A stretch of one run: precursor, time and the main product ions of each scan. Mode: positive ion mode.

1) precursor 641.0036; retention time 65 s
125.994 (31%)
248.905 (30%)
384.091 (34%)
393.979 (26%)
410.059 (34%)
414.927 (35%)
432.789 (34%)
464.843 (34%)
491.931 (31%)
511.901 (27%)
518.011 (31%)
534.765 (27%)
602.019 (73%)
641.001 (100%)

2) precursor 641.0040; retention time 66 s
98.943 (26%)
210.918 (24%)
267.942 (29%)
332.924 (24%)
337.110 (24%)
346.064 (24%)
390.961 (32%)
434.127 (25%)
455.977 (29%)
459.983 (24%)
530.466 (26%)
576.961 (36%)
602.025 (82%)
641.004 (100%)

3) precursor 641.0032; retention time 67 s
100.953 (31%)
177.128 (38%)
254.919 (33%)
316.921 (34%)
351.962 (28%)
379.953 (31%)
413.232 (28%)
455.997 (36%)
510.611 (28%)
541.017 (28%)
560.393 (48%)
567.772 (35%)
602.033 (94%)
640.995 (100%)

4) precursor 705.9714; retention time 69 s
185.050 (10%)
245.071 (11%)
344.417 (9%)
394.478 (8%)
502.611 (11%)
594.817 (11%)
602.031 (27%)
621.727 (9%)
636.779 (10%)
644.014 (100%)
645.015 (8%)
665.977 (11%)
686.224 (11%)
705.972 (17%)

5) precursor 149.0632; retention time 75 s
75.008 (8%)
84.947 (8%)
105.032 (29%)
130.009 (10%)
130.088 (10%)
131.000 (6%)
149.060 (100%)

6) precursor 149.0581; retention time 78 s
81.037 (7%)
84.044 (7%)
99.002 (6%)
105.032 (20%)
126.999 (7%)
130.005 (6%)
130.090 (6%)
133.973 (5%)
139.982 (6%)
140.954 (7%)
145.975 (8%)
149.060 (100%)

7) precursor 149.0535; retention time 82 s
87.051 (44%)
88.953 (60%)
95.046 (77%)
100.991 (65%)
105.033 (100%)
126.999 (53%)
131.976 (37%)
146.027 (63%)

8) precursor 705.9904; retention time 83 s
299.064 (9%)
424.263 (7%)
463.492 (10%)
472.423 (7%)
569.209 (6%)
570.575 (8%)
582.009 (8%)
602.010 (12%)
637.978 (9%)
643.958 (8%)
644.013 (100%)
645.012 (11%)
646.013 (7%)
703.990 (8%)

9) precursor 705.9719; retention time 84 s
237.999 (8%)
245.934 (6%)
287.796 (7%)
319.104 (7%)
333.227 (7%)
390.986 (7%)
518.002 (8%)
565.985 (7%)
582.012 (7%)
602.026 (22%)
644.018 (100%)
645.018 (15%)
646.030 (7%)
705.975 (26%)

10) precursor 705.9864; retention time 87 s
140.066 (8%)
349.068 (9%)
365.007 (9%)
421.145 (9%)
445.051 (8%)
484.503 (13%)
570.601 (9%)
602.013 (9%)
612.084 (10%)
644.009 (100%)
645.016 (34%)
646.028 (11%)
685.957 (8%)
705.983 (37%)

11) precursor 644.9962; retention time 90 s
188.012 (100%)
264.011 (79%)
278.897 (63%)
294.983 (58%)
397.966 (79%)
427.499 (74%)
476.428 (68%)
490.062 (95%)
504.030 (74%)
510.151 (61%)
567.486 (68%)
622.021 (61%)
628.799 (79%)
641.513 (76%)

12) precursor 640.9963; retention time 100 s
308.941 (16%)
387.251 (13%)
397.982 (13%)
423.429 (11%)
451.496 (11%)
460.171 (12%)
509.457 (16%)
531.877 (15%)
592.967 (14%)
602.021 (66%)
603.025 (22%)
622.026 (16%)
637.973 (13%)
640.999 (100%)

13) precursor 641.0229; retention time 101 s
211.197 (35%)
246.919 (63%)
248.905 (29%)
338.914 (29%)
351.966 (28%)
356.232 (31%)
395.968 (30%)
488.588 (28%)
540.009 (38%)
550.120 (38%)
562.026 (34%)
582.010 (44%)
602.031 (100%)
603.002 (35%)

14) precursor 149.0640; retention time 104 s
80.992 (23%)
105.034 (100%)
121.031 (29%)
132.003 (73%)

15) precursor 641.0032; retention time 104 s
185.956 (48%)
243.934 (48%)
320.202 (50%)
386.001 (75%)
463.099 (55%)
520.002 (45%)
525.013 (50%)
541.995 (50%)
562.000 (45%)
582.014 (62%)
602.020 (78%)
604.565 (61%)
622.016 (73%)
641.000 (100%)

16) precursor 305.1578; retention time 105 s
93.070 (5%)
102.056 (5%)
131.082 (6%)
156.064 (5%)
159.110 (6%)
203.063 (5%)
238.135 (7%)
239.871 (5%)
247.084 (4%)
265.898 (8%)
268.956 (11%)
278.098 (6%)
305.155 (100%)

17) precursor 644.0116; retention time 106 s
85.987 (2%)
125.028 (2%)
253.809 (1%)
280.156 (2%)
309.957 (2%)
415.121 (2%)
455.985 (2%)
502.001 (2%)
540.014 (3%)
602.025 (3%)
603.025 (2%)
641.004 (11%)
641.503 (3%)
644.010 (100%)

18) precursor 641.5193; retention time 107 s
238.939 (14%)
248.978 (17%)
373.938 (14%)
378.099 (19%)
385.008 (16%)
413.990 (17%)
439.963 (13%)
445.392 (15%)
451.885 (14%)
492.844 (16%)
517.028 (14%)
582.009 (16%)
595.805 (16%)
602.018 (100%)

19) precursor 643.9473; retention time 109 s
262.972 (19%)
266.011 (18%)
299.048 (20%)
300.902 (19%)
306.997 (20%)
334.097 (25%)
339.073 (25%)
459.848 (21%)
518.010 (29%)
596.127 (20%)
602.026 (80%)
641.004 (100%)
641.503 (27%)
642.023 (20%)

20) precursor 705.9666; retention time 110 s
182.967 (6%)
246.085 (5%)
305.087 (7%)
399.012 (5%)
505.902 (6%)
534.468 (6%)
602.028 (12%)
622.040 (18%)
624.636 (6%)
624.991 (5%)
643.932 (7%)
644.012 (100%)
645.012 (7%)
685.930 (7%)

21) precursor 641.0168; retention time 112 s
123.992 (10%)
167.012 (17%)
269.195 (11%)
282.089 (19%)
288.012 (10%)
381.111 (14%)
458.005 (12%)
542.489 (11%)
560.009 (15%)
595.725 (11%)
601.974 (14%)
602.027 (27%)
622.021 (15%)
641.007 (100%)

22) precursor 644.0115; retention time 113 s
140.065 (1%)
242.052 (2%)
407.034 (2%)
423.058 (2%)
475.987 (2%)
497.938 (2%)
573.523 (2%)
601.936 (2%)
602.009 (2%)
622.023 (2%)
641.006 (11%)
641.268 (2%)
641.502 (4%)
644.013 (100%)

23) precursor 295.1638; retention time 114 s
86.094 (9%)
118.001 (13%)
120.079 (10%)
136.074 (100%)
166.091 (15%)
178.115 (13%)
191.041 (9%)
205.031 (9%)
211.092 (9%)
252.978 (11%)
273.146 (11%)
275.039 (10%)
280.200 (9%)
295.165 (16%)

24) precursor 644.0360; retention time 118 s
247.930 (17%)
250.938 (17%)
322.888 (17%)
425.694 (22%)
455.974 (17%)
492.919 (20%)
499.092 (24%)
499.611 (22%)
511.012 (18%)
602.021 (92%)
621.914 (21%)
631.013 (21%)
641.000 (100%)
641.535 (32%)

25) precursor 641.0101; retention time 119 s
247.976 (29%)
250.990 (49%)
252.956 (29%)
271.945 (32%)
295.192 (27%)
296.938 (30%)
334.963 (30%)
341.936 (29%)
461.177 (45%)
518.869 (27%)
567.292 (28%)
577.682 (28%)
602.024 (100%)
637.972 (28%)

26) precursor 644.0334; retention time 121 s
143.083 (12%)
297.927 (13%)
311.952 (12%)
405.411 (18%)
454.276 (13%)
552.689 (14%)
562.023 (24%)
602.038 (48%)
603.027 (16%)
605.503 (15%)
622.018 (31%)
640.999 (100%)
641.049 (22%)
641.511 (46%)

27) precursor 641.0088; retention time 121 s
292.954 (17%)
303.965 (25%)
320.875 (16%)
355.944 (19%)
513.947 (19%)
518.010 (17%)
521.978 (17%)
540.007 (20%)
542.485 (22%)
555.832 (17%)
582.028 (17%)
582.608 (17%)
602.008 (52%)
641.007 (100%)

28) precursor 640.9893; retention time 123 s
254.925 (14%)
329.008 (16%)
364.880 (14%)
466.441 (19%)
510.025 (14%)
578.900 (16%)
592.128 (17%)
602.020 (100%)
602.082 (14%)
608.494 (15%)
616.104 (14%)
630.241 (15%)
637.546 (15%)
639.268 (22%)

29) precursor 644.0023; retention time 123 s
204.983 (3%)
383.168 (2%)
411.036 (3%)
434.923 (2%)
500.412 (3%)
589.563 (2%)
602.033 (3%)
611.893 (2%)
620.713 (3%)
627.091 (2%)
631.577 (3%)
640.991 (16%)
641.501 (6%)
644.012 (100%)

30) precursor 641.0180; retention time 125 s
125.996 (19%)
180.942 (22%)
240.939 (21%)
247.000 (23%)
247.932 (30%)
288.925 (29%)
340.849 (22%)
366.954 (21%)
442.936 (22%)
450.395 (20%)
582.020 (28%)
602.030 (100%)
603.023 (32%)
622.024 (26%)

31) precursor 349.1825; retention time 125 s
136.073 (5%)
169.028 (6%)
191.787 (5%)
214.081 (5%)
220.087 (5%)
226.981 (5%)
247.921 (5%)
267.981 (6%)
279.984 (5%)
283.132 (5%)
292.989 (5%)
314.057 (5%)
318.976 (5%)
349.183 (100%)

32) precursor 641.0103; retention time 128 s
185.951 (24%)
242.934 (27%)
312.996 (22%)
321.225 (22%)
366.034 (24%)
443.918 (26%)
506.348 (22%)
534.182 (22%)
554.353 (22%)
555.953 (24%)
602.029 (43%)
603.025 (27%)
613.870 (32%)
641.003 (100%)

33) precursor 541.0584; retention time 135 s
156.011 (46%)
157.012 (6%)
158.007 (7%)
210.024 (4%)
253.979 (4%)
271.033 (100%)
271.114 (4%)
272.036 (12%)
273.025 (4%)
311.274 (7%)
345.008 (5%)
445.656 (4%)
469.575 (7%)
490.467 (4%)

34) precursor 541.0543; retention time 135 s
155.122 (5%)
156.012 (63%)
208.911 (5%)
214.114 (5%)
219.135 (4%)
271.032 (100%)
272.036 (17%)
273.024 (5%)
274.025 (6%)
373.046 (4%)
425.048 (4%)
465.066 (5%)
480.963 (5%)
483.163 (5%)

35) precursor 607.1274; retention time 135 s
211.037 (6%)
214.082 (5%)
305.699 (6%)
325.098 (5%)
337.104 (100%)
338.106 (13%)
339.111 (13%)
355.139 (6%)
384.197 (5%)
392.443 (7%)
442.844 (6%)
448.978 (6%)
525.611 (7%)
561.711 (8%)

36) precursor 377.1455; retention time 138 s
149.018 (11%)
149.062 (11%)
165.124 (7%)
172.086 (21%)
200.080 (10%)
216.080 (13%)
243.090 (50%)
244.083 (10%)
252.168 (8%)
254.199 (8%)
257.054 (7%)
267.096 (7%)
310.002 (6%)
377.149 (100%)

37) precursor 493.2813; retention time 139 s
147.044 (15%)
177.058 (9%)
202.955 (10%)
214.186 (9%)
245.142 (9%)
251.072 (11%)
261.089 (9%)
266.093 (10%)
291.062 (11%)
326.069 (10%)
375.238 (10%)
459.991 (9%)
491.240 (13%)
493.284 (100%)

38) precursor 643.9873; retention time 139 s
235.948 (17%)
331.165 (20%)
332.997 (18%)
339.234 (15%)
383.080 (15%)
526.056 (17%)
542.014 (26%)
548.437 (18%)
594.820 (20%)
602.021 (42%)
622.028 (23%)
641.003 (100%)
641.224 (17%)
641.499 (17%)

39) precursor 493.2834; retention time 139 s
100.073 (9%)
147.042 (13%)
181.043 (8%)
195.070 (7%)
204.111 (7%)
251.074 (11%)
265.084 (11%)
320.928 (7%)
388.016 (9%)
393.224 (10%)
397.680 (9%)
487.219 (7%)
491.239 (7%)
493.282 (100%)

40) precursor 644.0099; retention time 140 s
245.937 (2%)
331.152 (3%)
332.166 (4%)
424.967 (2%)
432.999 (3%)
437.458 (4%)
447.156 (3%)
510.121 (2%)
602.024 (10%)
640.997 (11%)
641.490 (3%)
641.529 (3%)
642.021 (3%)
644.011 (100%)

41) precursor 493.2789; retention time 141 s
84.081 (7%)
155.114 (6%)
163.075 (6%)
181.078 (6%)
229.206 (12%)
232.093 (8%)
251.074 (19%)
264.951 (8%)
266.094 (7%)
291.071 (7%)
398.320 (7%)
422.209 (9%)
491.266 (7%)
493.278 (100%)

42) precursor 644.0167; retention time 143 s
241.901 (2%)
336.075 (2%)
399.056 (2%)
415.040 (3%)
501.224 (2%)
505.185 (3%)
505.602 (3%)
524.368 (3%)
539.995 (3%)
605.310 (2%)
641.007 (18%)
641.512 (10%)
641.810 (3%)
644.012 (100%)

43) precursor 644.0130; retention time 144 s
246.037 (3%)
304.047 (3%)
337.204 (3%)
415.966 (4%)
448.973 (3%)
573.273 (4%)
586.700 (3%)
588.048 (3%)
602.020 (14%)
603.034 (3%)
623.013 (4%)
641.003 (21%)
641.508 (4%)
644.012 (100%)

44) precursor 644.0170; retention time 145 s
246.921 (3%)
285.181 (2%)
316.927 (2%)
336.094 (2%)
485.023 (3%)
562.007 (3%)
602.011 (7%)
603.027 (3%)
637.967 (2%)
641.010 (13%)
641.508 (11%)
642.017 (3%)
642.487 (3%)
644.012 (100%)

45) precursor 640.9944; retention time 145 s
216.970 (39%)
247.935 (38%)
328.687 (45%)
335.064 (38%)
366.225 (45%)
399.477 (39%)
400.396 (41%)
472.866 (39%)
556.551 (42%)
602.023 (100%)
602.999 (51%)
621.998 (42%)
622.024 (39%)
633.621 (39%)

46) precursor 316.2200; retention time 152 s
86.098 (25%)
132.102 (9%)
145.055 (8%)
149.059 (100%)
157.135 (21%)
165.033 (9%)
182.100 (10%)
185.129 (36%)
185.952 (10%)
186.119 (16%)
223.066 (11%)
239.042 (10%)
259.056 (9%)
266.002 (9%)

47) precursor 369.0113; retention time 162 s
91.053 (51%)
110.074 (51%)
120.072 (42%)
135.112 (41%)
215.192 (46%)
216.067 (51%)
247.926 (72%)
275.150 (65%)
307.126 (45%)
333.959 (51%)
339.221 (50%)
340.238 (42%)
349.005 (100%)
367.153 (50%)

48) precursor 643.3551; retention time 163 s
135.098 (15%)
226.973 (16%)
301.120 (15%)
380.132 (14%)
393.981 (15%)
429.934 (15%)
498.100 (17%)
530.912 (19%)
540.243 (17%)
582.013 (19%)
602.011 (36%)
637.789 (16%)
641.004 (42%)
643.348 (100%)

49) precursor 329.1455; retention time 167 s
84.084 (9%)
94.040 (6%)
105.037 (7%)
123.065 (9%)
149.062 (7%)
158.926 (6%)
187.966 (10%)
191.054 (10%)
198.102 (7%)
226.928 (8%)
286.140 (10%)
287.017 (6%)
307.097 (9%)
329.146 (100%)

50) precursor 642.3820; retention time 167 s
187.108 (26%)
242.151 (44%)
325.189 (76%)
329.151 (39%)
338.111 (25%)
358.211 (25%)
438.278 (24%)
457.290 (37%)
493.657 (28%)
530.642 (28%)
554.345 (24%)
582.025 (24%)
602.027 (40%)
642.376 (100%)

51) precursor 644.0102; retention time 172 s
233.940 (4%)
269.205 (5%)
325.088 (5%)
354.127 (5%)
363.120 (5%)
418.447 (6%)
477.854 (5%)
515.839 (4%)
602.022 (14%)
603.027 (5%)
621.602 (5%)
641.002 (17%)
641.512 (10%)
644.008 (100%)

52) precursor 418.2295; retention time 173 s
130.075 (8%)
166.087 (10%)
179.025 (7%)
205.095 (8%)
207.117 (8%)
229.938 (8%)
249.165 (8%)
252.966 (8%)
293.153 (10%)
294.111 (9%)
294.158 (86%)
295.162 (13%)
337.056 (7%)
418.232 (100%)

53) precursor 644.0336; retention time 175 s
155.017 (22%)
185.047 (22%)
250.118 (22%)
301.123 (22%)
309.084 (22%)
324.049 (22%)
355.338 (22%)
469.819 (30%)
532.800 (22%)
602.018 (49%)
603.053 (22%)
641.008 (100%)
641.515 (26%)
642.314 (43%)

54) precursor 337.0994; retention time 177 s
124.074 (3%)
136.075 (3%)
164.070 (11%)
165.077 (4%)
181.105 (2%)
182.081 (5%)
204.072 (2%)
214.194 (2%)
271.136 (2%)
295.197 (2%)
306.927 (3%)
313.205 (4%)
324.132 (2%)
337.104 (100%)

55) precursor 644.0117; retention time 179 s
227.154 (3%)
274.134 (4%)
286.056 (5%)
375.972 (4%)
391.978 (5%)
399.096 (3%)
487.761 (4%)
539.998 (4%)
579.254 (4%)
586.890 (4%)
597.196 (4%)
602.020 (13%)
641.003 (13%)
644.011 (100%)

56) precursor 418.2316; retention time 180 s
84.046 (5%)
175.083 (5%)
180.081 (5%)
193.097 (5%)
276.152 (6%)
285.119 (6%)
293.147 (11%)
294.158 (46%)
295.154 (5%)
303.168 (5%)
394.050 (9%)
394.083 (5%)
409.442 (5%)
418.232 (100%)

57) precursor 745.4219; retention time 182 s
337.190 (11%)
425.093 (7%)
435.528 (7%)
442.010 (7%)
469.891 (8%)
500.663 (7%)
500.923 (6%)
510.841 (7%)
527.102 (7%)
599.388 (7%)
605.195 (7%)
622.038 (12%)
743.368 (7%)
745.417 (100%)

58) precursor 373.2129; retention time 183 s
133.083 (87%)
177.118 (52%)
212.911 (77%)
220.096 (52%)
229.922 (62%)
236.928 (57%)
243.945 (100%)
320.237 (85%)
337.994 (85%)
338.996 (52%)
347.999 (88%)
348.998 (81%)
359.008 (67%)
360.010 (55%)

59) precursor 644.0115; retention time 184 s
191.140 (4%)
267.128 (6%)
284.079 (5%)
297.023 (7%)
312.928 (5%)
343.139 (9%)
460.510 (6%)
602.016 (7%)
603.017 (5%)
604.040 (6%)
641.003 (38%)
641.505 (11%)
642.005 (6%)
644.015 (100%)

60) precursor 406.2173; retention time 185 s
86.097 (12%)
124.074 (7%)
161.069 (8%)
166.091 (13%)
232.135 (6%)
283.089 (6%)
339.225 (7%)
340.238 (6%)
357.230 (7%)
373.103 (6%)
376.022 (6%)
403.700 (6%)
404.197 (16%)
406.219 (100%)

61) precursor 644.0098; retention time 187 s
120.081 (6%)
159.061 (6%)
271.116 (6%)
283.057 (7%)
520.007 (7%)
541.595 (6%)
562.013 (7%)
602.021 (16%)
622.021 (6%)
639.771 (6%)
640.998 (24%)
641.508 (9%)
642.371 (7%)
644.012 (100%)

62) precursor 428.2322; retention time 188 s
89.067 (9%)
116.005 (8%)
116.073 (8%)
136.002 (8%)
199.094 (11%)
218.083 (8%)
274.977 (10%)
277.099 (8%)
303.158 (12%)
411.188 (8%)
421.229 (8%)
425.224 (8%)
426.730 (17%)
428.229 (100%)

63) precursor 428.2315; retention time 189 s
80.056 (5%)
138.098 (5%)
145.104 (6%)
166.091 (8%)
177.113 (7%)
188.099 (9%)
308.959 (5%)
324.675 (6%)
355.022 (5%)
383.024 (5%)
415.982 (5%)
425.218 (9%)
425.709 (6%)
428.232 (100%)

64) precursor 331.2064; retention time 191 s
146.059 (3%)
149.057 (21%)
190.129 (4%)
204.898 (6%)
242.168 (3%)
247.013 (4%)
248.114 (5%)
250.094 (5%)
250.155 (4%)
304.157 (8%)
311.071 (4%)
328.899 (4%)
329.189 (13%)
331.209 (100%)

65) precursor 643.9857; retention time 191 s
146.809 (46%)
164.067 (57%)
212.082 (41%)
245.094 (46%)
391.872 (47%)
518.001 (43%)
544.488 (49%)
593.706 (44%)
602.020 (90%)
603.034 (69%)
640.945 (59%)
641.017 (100%)
641.506 (64%)
642.005 (46%)

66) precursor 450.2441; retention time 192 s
124.075 (10%)
133.084 (16%)
144.077 (12%)
188.109 (7%)
210.118 (8%)
290.111 (8%)
293.006 (7%)
308.908 (8%)
341.071 (8%)
403.028 (12%)
434.197 (7%)
447.773 (10%)
448.238 (8%)
450.250 (100%)

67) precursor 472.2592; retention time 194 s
89.061 (12%)
171.019 (7%)
179.103 (7%)
214.086 (9%)
307.023 (7%)
317.176 (9%)
337.209 (13%)
394.999 (10%)
412.248 (7%)
415.020 (7%)
439.278 (8%)
461.258 (11%)
469.250 (20%)
472.258 (100%)

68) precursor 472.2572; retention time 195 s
188.105 (14%)
243.109 (9%)
253.170 (9%)
392.183 (9%)
403.012 (10%)
438.895 (10%)
456.068 (10%)
461.272 (9%)
468.877 (9%)
469.245 (15%)
469.754 (10%)
469.845 (10%)
470.756 (9%)
472.260 (100%)

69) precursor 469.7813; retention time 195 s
120.079 (77%)
133.085 (82%)
144.078 (75%)
243.145 (80%)
250.119 (80%)
325.123 (75%)
326.960 (91%)
330.200 (75%)
344.173 (100%)
383.950 (73%)
399.216 (77%)
410.843 (75%)
433.161 (91%)
461.290 (82%)

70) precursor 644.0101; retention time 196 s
303.141 (6%)
344.160 (7%)
347.094 (6%)
381.264 (6%)
455.012 (7%)
458.992 (6%)
468.994 (6%)
575.494 (6%)
602.035 (7%)
622.022 (7%)
640.991 (15%)
641.372 (8%)
641.507 (6%)
644.011 (100%)

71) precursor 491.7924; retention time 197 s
86.097 (83%)
144.079 (66%)
180.063 (83%)
210.120 (100%)
232.142 (91%)
271.125 (75%)
273.810 (62%)
293.980 (91%)
324.350 (64%)
351.899 (66%)
379.050 (81%)
404.008 (62%)
470.142 (64%)
484.292 (64%)

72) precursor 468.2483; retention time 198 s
155.100 (9%)
211.124 (18%)
225.136 (11%)
270.135 (8%)
271.143 (12%)
283.141 (10%)
285.159 (25%)
343.163 (25%)
344.172 (68%)
345.177 (30%)
346.185 (11%)
465.196 (9%)
466.224 (9%)
468.250 (100%)

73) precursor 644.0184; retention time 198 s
226.148 (6%)
248.964 (5%)
311.942 (4%)
321.143 (4%)
337.113 (4%)
435.968 (6%)
482.114 (5%)
482.588 (5%)
517.248 (5%)
602.021 (12%)
626.616 (5%)
637.379 (4%)
641.002 (11%)
644.012 (100%)

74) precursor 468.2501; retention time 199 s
166.088 (10%)
209.120 (6%)
211.123 (24%)
225.133 (9%)
257.004 (7%)
270.136 (9%)
285.161 (31%)
343.175 (16%)
344.173 (65%)
345.179 (28%)
404.206 (7%)
465.185 (10%)
466.208 (12%)
468.246 (100%)

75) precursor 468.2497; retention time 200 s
121.088 (5%)
146.097 (5%)
211.121 (11%)
212.125 (6%)
225.138 (7%)
271.141 (7%)
285.161 (33%)
286.161 (8%)
343.160 (19%)
344.176 (100%)
345.177 (23%)
346.178 (7%)
408.706 (5%)
468.249 (57%)

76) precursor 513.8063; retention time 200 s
89.064 (52%)
148.077 (76%)
161.011 (57%)
180.110 (56%)
201.139 (93%)
266.124 (65%)
285.105 (52%)
298.674 (56%)
365.952 (56%)
385.652 (67%)
455.136 (59%)
458.150 (63%)
468.204 (57%)
505.797 (100%)

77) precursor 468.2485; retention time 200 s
87.046 (5%)
211.123 (6%)
212.126 (11%)
225.136 (12%)
269.134 (7%)
270.135 (11%)
271.141 (6%)
285.158 (17%)
286.161 (5%)
343.165 (17%)
344.172 (94%)
345.176 (18%)
466.231 (4%)
468.254 (100%)

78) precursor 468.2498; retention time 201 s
211.126 (7%)
212.129 (4%)
224.125 (4%)
225.138 (9%)
271.138 (5%)
272.141 (4%)
284.150 (4%)
285.160 (25%)
342.163 (3%)
343.161 (13%)
344.174 (51%)
345.178 (12%)
466.244 (7%)
468.250 (100%)

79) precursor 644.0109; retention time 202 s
182.975 (4%)
343.155 (6%)
394.806 (5%)
401.167 (4%)
453.478 (5%)
480.006 (5%)
540.012 (4%)
547.703 (4%)
580.572 (7%)
582.022 (9%)
602.028 (8%)
602.979 (4%)
641.000 (20%)
644.013 (100%)

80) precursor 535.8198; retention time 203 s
169.052 (74%)
232.122 (79%)
246.870 (65%)
264.964 (67%)
276.134 (79%)
310.976 (74%)
348.999 (74%)
395.375 (77%)
446.857 (77%)
497.216 (67%)
512.202 (81%)
527.801 (100%)
528.247 (77%)
533.350 (91%)

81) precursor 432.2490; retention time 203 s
122.102 (11%)
129.106 (10%)
148.072 (11%)
180.102 (41%)
208.920 (11%)
248.092 (11%)
261.160 (14%)
263.174 (22%)
303.171 (25%)
307.170 (33%)
308.110 (12%)
308.172 (58%)
339.227 (11%)
432.251 (100%)

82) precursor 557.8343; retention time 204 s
89.062 (100%)
113.061 (55%)
166.084 (38%)
174.095 (53%)
177.110 (40%)
207.054 (61%)
232.128 (92%)
254.137 (46%)
269.959 (38%)
290.988 (48%)
298.174 (53%)
341.927 (39%)
388.138 (46%)
557.834 (58%)

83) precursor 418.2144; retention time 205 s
124.077 (16%)
202.084 (11%)
229.103 (12%)
234.113 (15%)
250.143 (13%)
251.104 (14%)
294.139 (100%)
295.138 (33%)
312.251 (14%)
321.148 (20%)
347.169 (13%)
388.742 (13%)
396.900 (13%)
418.214 (100%)

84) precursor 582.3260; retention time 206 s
89.060 (13%)
133.087 (7%)
166.088 (3%)
240.843 (4%)
251.115 (3%)
276.158 (5%)
303.135 (3%)
571.829 (4%)
572.333 (5%)
579.310 (4%)
579.841 (9%)
580.352 (10%)
580.784 (4%)
582.323 (100%)

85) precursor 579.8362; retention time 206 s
89.060 (60%)
133.084 (100%)
149.076 (66%)
152.068 (45%)
188.099 (39%)
221.146 (47%)
239.151 (45%)
279.140 (57%)
290.145 (42%)
412.715 (65%)
413.263 (42%)
428.979 (49%)
554.713 (47%)
571.825 (55%)

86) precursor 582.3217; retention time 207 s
133.087 (5%)
188.095 (5%)
383.238 (3%)
408.487 (4%)
449.167 (3%)
456.173 (5%)
456.230 (3%)
487.737 (4%)
553.059 (4%)
571.329 (10%)
579.311 (9%)
579.819 (11%)
579.853 (20%)
582.321 (100%)

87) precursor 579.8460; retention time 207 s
133.972 (100%)
175.104 (87%)
177.112 (78%)
308.147 (96%)
310.076 (67%)
319.981 (64%)
320.181 (69%)
364.204 (67%)
436.001 (69%)
476.886 (73%)
506.899 (67%)
531.991 (64%)
577.884 (84%)
579.850 (91%)

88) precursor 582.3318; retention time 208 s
89.059 (57%)
89.081 (22%)
133.085 (100%)
177.112 (77%)
221.136 (53%)
265.168 (34%)
288.185 (21%)
293.152 (42%)
329.182 (21%)
349.089 (21%)
535.215 (23%)
579.309 (33%)
579.352 (25%)
579.839 (34%)

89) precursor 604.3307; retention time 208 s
89.058 (12%)
144.079 (12%)
166.084 (8%)
260.980 (5%)
296.137 (5%)
313.917 (5%)
343.170 (10%)
488.138 (6%)
593.362 (6%)
593.858 (10%)
601.338 (14%)
601.834 (6%)
602.359 (7%)
604.338 (100%)

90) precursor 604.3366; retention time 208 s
86.100 (4%)
89.064 (4%)
133.062 (6%)
177.115 (4%)
180.101 (7%)
188.102 (7%)
239.124 (6%)
344.168 (4%)
359.150 (5%)
593.351 (6%)
601.334 (5%)
601.848 (15%)
602.366 (7%)
604.337 (100%)

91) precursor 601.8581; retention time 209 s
89.062 (100%)
123.081 (40%)
133.085 (69%)
177.112 (67%)
232.128 (48%)
302.117 (48%)
451.147 (43%)
479.699 (43%)
489.278 (61%)
499.283 (49%)
526.627 (48%)
544.857 (43%)
593.336 (65%)
593.849 (44%)

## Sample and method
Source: Homo sapiens
Acquired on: impact
Clinical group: healthy
Extract: ethanol-water (9:1)
Material: feces
Time: day 18
Method: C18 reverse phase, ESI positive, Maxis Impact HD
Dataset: Malawi Legume Study
MassIVE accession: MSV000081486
